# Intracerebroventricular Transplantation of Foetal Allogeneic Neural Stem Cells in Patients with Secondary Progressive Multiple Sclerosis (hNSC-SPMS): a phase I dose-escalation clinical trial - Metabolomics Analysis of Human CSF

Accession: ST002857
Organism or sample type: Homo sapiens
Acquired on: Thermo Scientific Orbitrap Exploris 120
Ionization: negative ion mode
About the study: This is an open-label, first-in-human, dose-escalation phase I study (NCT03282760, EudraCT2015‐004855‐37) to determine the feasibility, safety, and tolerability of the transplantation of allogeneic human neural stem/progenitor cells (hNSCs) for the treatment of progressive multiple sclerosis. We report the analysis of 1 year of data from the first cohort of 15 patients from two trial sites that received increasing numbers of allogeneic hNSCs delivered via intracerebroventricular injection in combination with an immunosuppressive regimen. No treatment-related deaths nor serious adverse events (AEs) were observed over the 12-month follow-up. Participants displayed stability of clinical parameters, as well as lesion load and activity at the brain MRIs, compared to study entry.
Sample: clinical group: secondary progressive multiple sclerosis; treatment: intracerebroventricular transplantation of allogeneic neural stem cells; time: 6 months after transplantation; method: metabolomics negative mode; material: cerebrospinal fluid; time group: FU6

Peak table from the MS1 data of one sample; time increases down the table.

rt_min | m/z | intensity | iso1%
2.04 | 391.0557 | 1.6e5 | -
2.04 | 269.0339 | 1.1e5 | -
2.04 | 454.0516 | 1.0e5 | -
2.04 | 761.5814 | 1.0e5 | -
2.04 | 174.8871 | 9.0e4 | -
2.04 | 449.0433 | 7.5e4 | -
2.04 | 183.1027 | 7.3e4 | -
2.04 | 302.0228 | 7.2e4 | -
2.04 | 117.0557 | 6.7e4 | -
2.04 | 473.2827 | 9.3e5 | -
2.04 | 374.0440 | 7.6e5 | -
2.04 | 375.0419 | 6.8e5 | -
2.04 | 427.0324 | 3.6e5 | 28
2.04 | 343.1709 | 2.6e5 | -
2.04 | 463.1126 | 1.5e5 | -
2.04 | 158.9102 | 1.2e5 | -
2.04 | 729.1417 | 1.1e5 | -
2.04 | 112.9880 | 1.1e5 | -
2.04 | 100.9048 | 9.5e4 | -
2.04 | 471.2626 | 8.6e4 | -
2.04 | 138.9651 | 8.5e4 | -
2.04 | 430.1819 | 8.0e4 | -
2.04 | 412.1709 | 7.5e4 | -
2.04 | 503.1624 | 7.4e4 | -
2.05 | 381.2317 | 8.4e5 | -
2.05 | 417.2106 | 6.4e5 | 31
2.05 | 357.1227 | 3.4e5 | -
2.05 | 175.0765 | 2.0e5 | -
2.05 | 158.0612 | 1.7e5 | -
2.05 | 433.0123 | 1.4e5 | -
2.05 | 445.1384 | 7.5e4 | -
2.05 | 269.2487 | 6.4e4 | -
2.05 | 163.0765 | 1.1e6 | 9
2.05 | 366.2220 | 7.1e5 | -
2.05 | 352.2017 | 1.9e5 | -
2.05 | 444.1420 | 1.3e5 | -
2.05 | 243.1602 | 1.1e5 | -
2.05 | 804.6122 | 9.3e4 | 73
2.05 | 917.9804 | 7.9e4 | 105
2.05 | 367.1677 | 7.2e4 | -
2.05 | 241.1445 | 7.2e4 | -
2.05 | 275.1141 | 1.1e6 | -
2.05 | 215.1653 | 8.0e5 | 15
2.05 | 429.1801 | 4.0e5 | -
2.05 | 167.8367 | 3.5e5 | -
2.05 | 227.1653 | 3.0e5 | -
2.05 | 283.0495 | 2.9e5 | -
2.05 | 317.0727 | 2.9e5 | -
2.05 | 804.5762 | 2.6e5 | -
2.05 | 136.9669 | 1.7e5 | -
2.05 | 333.1018 | 1.6e5 | -
2.05 | 191.0714 | 1.3e5 | -
2.05 | 171.8320 | 1.2e5 | -
2.05 | 347.0938 | 8.4e4 | -
2.05 | 857.6745 | 8.4e4 | -
2.05 | 191.1077 | 8.1e4 | -
2.05 | 241.0025 | 6.4e4 | -
2.06 | 255.0546 | 1.3e6 | -
2.06 | 357.0138 | 6.6e5 | -
2.06 | 469.2829 | 3.4e5 | -
2.06 | 335.1352 | 3.0e5 | -
2.06 | 269.8894 | 2.1e5 | -
2.06 | 227.0220 | 1.6e5 | -
2.06 | 832.6064 | 1.5e5 | 64
2.06 | 411.0012 | 1.5e5 | -
2.06 | 239.0232 | 1.4e5 | -
2.06 | 715.1260 | 1.2e5 | -
2.06 | 359.0106 | 1.1e5 | -
2.06 | 305.0315 | 8.0e5 | -
2.06 | 283.2643 | 6.5e5 | 26
2.06 | 871.6907 | 2.1e5 | 56
2.06 | 593.1225 | 1.4e5 | 57
2.06 | 66.0098 | 1.1e5 | -
2.06 | 285.2072 | 1.0e5 | -
2.07 | 631.1229 | 1.0e6 | -
2.07 | 352.0333 | 8.1e5 | 8
2.07 | 291.0159 | 7.9e5 | -
2.07 | 489.2777 | 5.7e5 | -
2.07 | 245.8450 | 5.0e5 | -
2.07 | 378.0533 | 4.6e5 | -
2.07 | 247.8429 | 4.5e5 | -
2.07 | 177.0557 | 3.1e5 | -
2.07 | 421.1483 | 3.0e5 | -
2.07 | 778.5602 | 2.8e5 | -
2.07 | 366.1677 | 2.5e5 | -
2.07 | 355.0283 | 2.2e5 | -
2.07 | 387.2864 | 2.1e5 | -
2.07 | 329.2333 | 1.7e5 | -
2.07 | 98.9068 | 1.6e5 | -
2.07 | 371.0659 | 1.6e5 | -
2.07 | 805.5793 | 1.4e5 | 67
2.07 | 447.0640 | 1.3e5 | -
2.07 | 216.8538 | 1.2e5 | -
2.07 | 105.9549 | 1.2e5 | -
2.07 | 397.0606 | 9.5e4 | -
2.07 | 449.3122 | 9.1e4 | -
2.07 | 383.0451 | 8.9e4 | -
2.07 | 287.9943 | 8.5e4 | -
2.07 | 167.1077 | 8.4e4 | -
2.07 | 393.1045 | 7.9e4 | -
2.07 | 641.0908 | 7.5e4 | -
2.07 | 497.1675 | 7.0e4 | -
2.07 | 802.5972 | 6.8e4 | -
2.07 | 401.3021 | 1.1e6 | 22
2.07 | 237.1496 | 1.1e6 | 13
2.07 | 792.5761 | 9.3e5 | 48
2.07 | 229.1809 | 7.6e5 | -
2.07 | 180.9568 | 5.5e5 | -
2.07 | 831.5952 | 3.5e5 | -
2.07 | 473.4030 | 2.7e5 | -
2.07 | 198.0594 | 2.7e5 | -
2.07 | 820.6067 | 2.5e5 | -
2.07 | 847.6260 | 1.9e5 | -
2.07 | 283.1915 | 1.9e5 | -
2.07 | 869.6755 | 1.7e5 | 71
2.07 | 305.1758 | 1.3e5 | -
2.07 | 171.8317 | 1.3e5 | -
2.07 | 241.1810 | 1.3e5 | -
2.07 | 870.6230 | 1.3e5 | -
2.07 | 112.9225 | 1.2e5 | -
2.07 | 173.8290 | 1.2e5 | -
2.07 | 276.1134 | 1.2e5 | -
2.07 | 276.1176 | 1.2e5 | -
2.07 | 211.0954 | 1.1e5 | -
2.07 | 821.5664 | 1.1e5 | 69
2.07 | 745.1378 | 1.1e5 | -
2.07 | 158.9103 | 9.8e4 | -
2.07 | 113.0244 | 7.8e4 | -
2.07 | 421.2628 | 7.3e4 | -
2.08 | 305.0671 | 8.0e5 | -
2.08 | 237.0440 | 7.6e5 | -
2.08 | 189.0921 | 4.5e5 | -
2.08 | 341.0437 | 4.1e5 | -
2.08 | 249.8406 | 1.5e5 | -
2.08 | 248.0800 | 9.3e4 | -
2.08 | 87.0452 | 9.1e4 | -
2.08 | 503.1627 | 8.5e4 | -
2.08 | 501.1107 | 8.2e4 | -
2.08 | 794.5476 | 7.9e4 | 81
2.08 | 511.3589 | 7.8e4 | -
2.08 | 187.0976 | 7.0e4 | -
2.08 | 213.1496 | 7.3e5 | -
2.08 | 271.1915 | 5.3e5 | 21
2.08 | 301.0601 | 3.5e5 | -
2.08 | 379.0502 | 3.1e5 | 42
2.08 | 293.1757 | 2.7e5 | -
2.08 | 445.2388 | 2.4e5 | 22
2.08 | 136.8917 | 2.4e5 | -
2.08 | 215.0514 | 2.0e5 | -
2.08 | 381.1955 | 1.5e5 | -
2.08 | 418.3256 | 1.3e5 | -
2.08 | 319.0515 | 1.1e5 | -
2.08 | 840.5758 | 8.4e4 | -
2.08 | 403.2520 | 7.0e4 | -
2.09 | 301.0058 | 1.0e6 | -
2.09 | 818.5919 | 7.8e5 | 56
2.09 | 407.2655 | 6.1e5 | 19
2.09 | 521.1372 | 2.6e5 | -
2.09 | 224.8035 | 2.1e5 | -
2.09 | 302.0053 | 1.6e5 | -
2.09 | 473.3852 | 1.5e5 | -
2.09 | 768.5314 | 1.4e5 | -
2.09 | 421.0298 | 1.4e5 | -
2.09 | 843.6598 | 1.3e5 | -
2.09 | 669.1206 | 1.3e5 | -
2.09 | 412.1719 | 1.3e5 | -
2.09 | 821.6104 | 1.2e5 | -
2.09 | 744.1397 | 1.1e5 | -
2.09 | 431.2288 | 1.1e5 | -
2.09 | 404.2918 | 9.7e4 | -
2.09 | 219.1027 | 9.2e4 | -
2.09 | 655.1592 | 9.1e4 | -
2.09 | 201.9575 | 8.8e4 | -
2.09 | 444.1985 | 8.5e4 | -
2.09 | 431.0328 | 8.3e4 | -
2.09 | 474.4063 | 7.7e4 | -
2.09 | 848.6290 | 6.8e4 | -
2.09 | 846.6188 | 3.9e5 | -
2.09 | 375.0787 | 3.2e5 | -
2.09 | 449.2944 | 2.4e5 | -
2.09 | 820.5635 | 2.2e5 | -
2.09 | 313.0422 | 1.6e5 | -
2.09 | 467.2322 | 1.4e5 | -
2.09 | 803.1967 | 1.4e5 | -
2.09 | 804.1978 | 1.4e5 | -
2.09 | 155.1078 | 1.3e5 | -
2.09 | 307.0108 | 1.2e5 | -
2.09 | 893.1564 | 1.2e5 | 86
2.09 | 361.2780 | 1.2e5 | -
2.09 | 685.1514 | 9.3e4 | -
2.09 | 359.2624 | 9.3e4 | -
2.09 | 387.2936 | 6.4e4 | -
2.10 | 366.2223 | 9.3e5 | 18
2.10 | 341.1740 | 5.9e5 | -
2.10 | 417.3405 | 5.3e5 | 23
2.10 | 377.2904 | 4.9e5 | 29
2.10 | 367.2153 | 4.5e5 | 17
2.10 | 383.1748 | 3.9e5 | -
2.10 | 377.2993 | 3.5e5 | -
2.10 | 357.2283 | 3.1e5 | -
2.10 | 156.9123 | 2.8e5 | -
2.10 | 403.3247 | 2.2e5 | -
2.10 | 205.0869 | 1.9e5 | -
2.10 | 271.8877 | 1.8e5 | -
2.10 | 917.4788 | 1.8e5 | -
2.10 | 391.2890 | 1.5e5 | -
2.10 | 405.2677 | 1.2e5 | -
2.10 | 525.2015 | 1.2e5 | -
2.10 | 417.2680 | 1.2e5 | -
2.10 | 810.5287 | 9.3e4 | -
2.10 | 847.5825 | 7.2e4 | -
2.10 | 339.2359 | 7.1e4 | -
2.10 | 373.1354 | 6.9e4 | -
2.10 | 421.2989 | 6.9e4 | -
2.10 | 519.1579 | 6.6e4 | -
2.10 | 377.0580 | 8.5e5 | -
2.10 | 157.1234 | 6.6e5 | -
2.10 | 352.2064 | 6.1e5 | -
2.10 | 306.2014 | 5.8e5 | -
2.10 | 335.1173 | 4.6e5 | -
2.10 | 371.1383 | 4.2e5 | -
2.10 | 403.2886 | 3.7e5 | -
2.10 | 534.4093 | 3.6e5 | -
2.10 | 367.2618 | 3.3e5 | 18
2.10 | 306.1968 | 3.2e5 | 33
2.10 | 443.1959 | 3.1e5 | -
2.10 | 446.1704 | 3.1e5 | -
2.10 | 673.0975 | 3.0e5 | -
2.10 | 520.3938 | 2.8e5 | -
2.10 | 597.0988 | 2.8e5 | -
2.10 | 470.2611 | 2.7e5 | -
2.10 | 193.0870 | 2.3e5 | -
2.10 | 177.0921 | 2.1e5 | -
2.10 | 253.2173 | 2.0e5 | -
2.10 | 366.2682 | 1.8e5 | -
2.10 | 444.2451 | 1.8e5 | -
2.10 | 419.2834 | 1.6e5 | -
2.10 | 743.1393 | 1.6e5 | -
2.10 | 281.2486 | 1.5e5 | -
2.10 | 509.3619 | 1.5e5 | -
2.10 | 451.2914 | 1.3e5 | -
2.10 | 469.2927 | 1.1e5 | -
2.10 | 420.1537 | 1.1e5 | -
2.10 | 369.0504 | 9.4e4 | -
2.10 | 427.1822 | 9.1e4 | -
2.10 | 161.9136 | 8.8e4 | -
2.10 | 327.2179 | 8.0e4 | -
2.10 | 185.1547 | 7.8e4 | -
2.10 | 670.1212 | 7.6e4 | -
2.10 | 437.2674 | 7.4e4 | -
2.10 | 426.1875 | 1.8e5 | -
2.12 | 301.0059 | 1.2e6 | -
2.12 | 136.8632 | 8.1e5 | -
2.12 | 387.0970 | 7.5e5 | -
2.12 | 779.5633 | 6.4e5 | -
2.12 | 385.1544 | 5.3e5 | -
2.12 | 379.2160 | 1.4e6 | -
2.12 | 287.0621 | 9.8e5 | -
2.12 | 545.2645 | 8.7e5 | 46
2.12 | 351.0344 | 6.8e5 | -
2.12 | 169.8336 | 4.8e5 | -
2.13 | 286.0647 | 1.0e6 | -
2.13 | 417.3222 | 8.0e5 | -
2.13 | 150.0091 | 6.4e5 | -
2.13 | 830.5918 | 8.6e5 | 47
2.13 | 361.0633 | 8.1e5 | -
2.13 | 167.0201 | 5.8e5 | -
2.13 | 793.5794 | 4.1e5 | -
2.14 | 671.0999 | 1.3e6 | 55
2.14 | 359.0474 | 1.1e6 | -
2.14 | 357.1226 | 3.6e5 | -
2.14 | 180.0666 | 2.8e5 | -
2.14 | 778.5598 | 2.4e5 | -
2.14 | 263.0597 | 1.3e6 | -
2.14 | 101.0244 | 2.9e5 | -
2.14 | 383.1567 | 2.8e5 | -
2.14 | 335.1173 | 2.7e5 | -
2.14 | 417.2680 | 2.2e5 | -
2.14 | 182.9548 | 2.0e5 | -
2.14 | 451.0225 | 2.0e5 | -
2.14 | 803.1969 | 2.0e5 | -
2.14 | 804.1973 | 1.8e5 | -
2.14 | 392.3174 | 1.6e5 | -
2.14 | 405.2676 | 1.5e5 | -
2.14 | 367.1674 | 9.7e4 | -
2.14 | 513.0594 | 5.3e5 | -
2.14 | 507.0312 | 2.0e5 | -
2.14 | 171.1027 | 1.9e5 | -
2.14 | 528.0714 | 1.6e5 | -
2.14 | 744.1396 | 1.5e5 | -
2.14 | 224.8035 | 1.4e5 | -
2.14 | 158.9103 | 1.1e5 | -
2.15 | 157.1234 | 1.1e6 | -
2.15 | 169.1233 | 8.0e5 | -
2.15 | 120.0316 | 3.5e5 | -
2.15 | 203.1077 | 3.4e5 | -
2.15 | 501.0512 | 3.2e5 | -
2.15 | 329.2883 | 3.2e5 | -
2.15 | 313.2021 | 2.7e5 | -
2.15 | 352.2014 | 2.2e5 | -
2.15 | 372.1385 | 1.2e5 | -
2.15 | 745.1181 | 2.3e5 | -
2.15 | 847.6256 | 2.0e5 | -
2.16 | 467.2323 | 3.1e5 | -
2.16 | 411.0010 | 2.7e5 | -
2.16 | 249.1497 | 2.7e5 | -
2.16 | 746.1188 | 2.0e5 | -
2.16 | 421.2991 | 1.2e5 | -
2.16 | 675.0960 | 1.1e5 | -
2.16 | 66.0098 | 1.0e5 | -
2.16 | 121.0292 | 7.2e4 | -
2.16 | 149.0096 | 9.2e5 | -
2.16 | 409.1904 | 4.4e5 | -
2.16 | 455.2674 | 1.5e5 | -
2.16 | 832.6054 | 1.2e5 | -
2.17 | 461.1161 | 8.3e5 | 33
2.17 | 277.0333 | 7.0e5 | -
2.17 | 469.2829 | 3.8e5 | -
2.17 | 169.0169 | 3.4e5 | -
2.17 | 284.2677 | 2.6e5 | -
2.17 | 455.2143 | 2.6e5 | -
2.17 | 869.6754 | 1.8e5 | -
2.17 | 427.1820 | 1.7e5 | -
2.17 | 804.5758 | 1.7e5 | -
2.17 | 794.5825 | 1.6e5 | -
2.17 | 236.0964 | 1.5e5 | -
2.17 | 170.1268 | 1.5e5 | -
2.17 | 207.1390 | 6.1e5 | -
2.17 | 392.3164 | 1.8e5 | -
2.18 | 253.0753 | 8.9e5 | -
2.18 | 391.2887 | 3.1e5 | -
2.18 | 685.1516 | 2.6e5 | 62
2.18 | 312.1721 | 1.3e5 | -
2.18 | 822.5610 | 1.2e5 | -
2.18 | 768.5310 | 1.1e5 | -
2.18 | 468.2899 | 1.1e6 | -
2.18 | 446.1704 | 9.2e5 | -
2.18 | 377.0037 | 9.2e5 | -
2.18 | 463.3283 | 8.2e5 | -
2.18 | 421.1484 | 5.8e5 | 19
2.18 | 443.1959 | 5.4e5 | -
2.18 | 443.1414 | 5.2e5 | -
2.18 | 429.1800 | 5.2e5 | -
2.18 | 525.2013 | 3.2e5 | -
2.18 | 167.8367 | 2.6e5 | -
2.18 | 509.2610 | 2.3e5 | -
2.18 | 441.2628 | 2.2e5 | -
2.18 | 744.1395 | 2.1e5 | -
2.18 | 823.1147 | 2.1e5 | -
2.18 | 408.2691 | 2.0e5 | -
2.18 | 534.3537 | 1.8e5 | -
2.18 | 747.1171 | 1.7e5 | -
2.18 | 611.3838 | 1.6e5 | -
2.18 | 597.3679 | 1.4e5 | -
2.18 | 372.2939 | 1.1e5 | -
2.19 | 435.0821 | 1.1e6 | -
2.19 | 452.0723 | 9.5e5 | -
2.19 | 375.0596 | 8.8e5 | -
2.19 | 383.1747 | 5.5e5 | -
2.19 | 168.0197 | 5.3e5 | -
2.19 | 334.1417 | 2.7e5 | -
2.19 | 614.3579 | 2.0e5 | -
2.19 | 822.1168 | 1.7e5 | -
2.19 | 405.2674 | 1.6e5 | -
2.19 | 160.9355 | 1.3e5 | -
2.19 | 545.2644 | 1.3e5 | -
2.19 | 135.0425 | 8.0e4 | -
2.19 | 581.0497 | 1.1e6 | -
2.19 | 375.0788 | 1.0e6 | 17
2.19 | 335.0032 | 9.9e5 | -
2.19 | 457.1571 | 7.3e5 | -
2.19 | 587.2208 | 7.1e5 | -
2.19 | 282.9944 | 5.8e5 | -
2.19 | 136.8632 | 4.3e5 | -
2.19 | 316.0569 | 4.1e5 | -
2.19 | 357.0680 | 4.0e5 | -
2.19 | 255.1966 | 3.7e5 | -
2.19 | 391.0909 | 3.3e5 | -
2.19 | 303.0201 | 2.6e5 | -
2.19 | 505.0515 | 2.6e5 | -
2.19 | 390.0939 | 2.5e5 | -
2.19 | 241.2173 | 2.0e5 | -
2.19 | 391.1255 | 1.9e5 | -
2.19 | 147.9588 | 1.6e5 | -
2.19 | 503.1625 | 1.2e5 | -
2.19 | 653.0891 | 1.1e5 | -
2.19 | 523.0617 | 1.0e5 | -
2.19 | 285.0833 | 8.0e4 | -
2.19 | 255.2330 | 1.2e6 | -
2.19 | 431.3377 | 5.4e5 | -
2.19 | 451.0400 | 4.0e5 | -
2.19 | 445.2807 | 3.0e5 | -
2.19 | 743.1393 | 2.7e5 | -
2.19 | 420.1525 | 2.2e5 | -
2.19 | 803.1967 | 1.8e5 | -
2.19 | 179.0562 | 1.3e5 | -
2.19 | 423.3057 | 1.3e5 | -
2.19 | 870.6774 | 1.2e5 | -
2.19 | 185.1183 | 7.8e4 | -
2.20 | 509.0644 | 1.2e6 | -
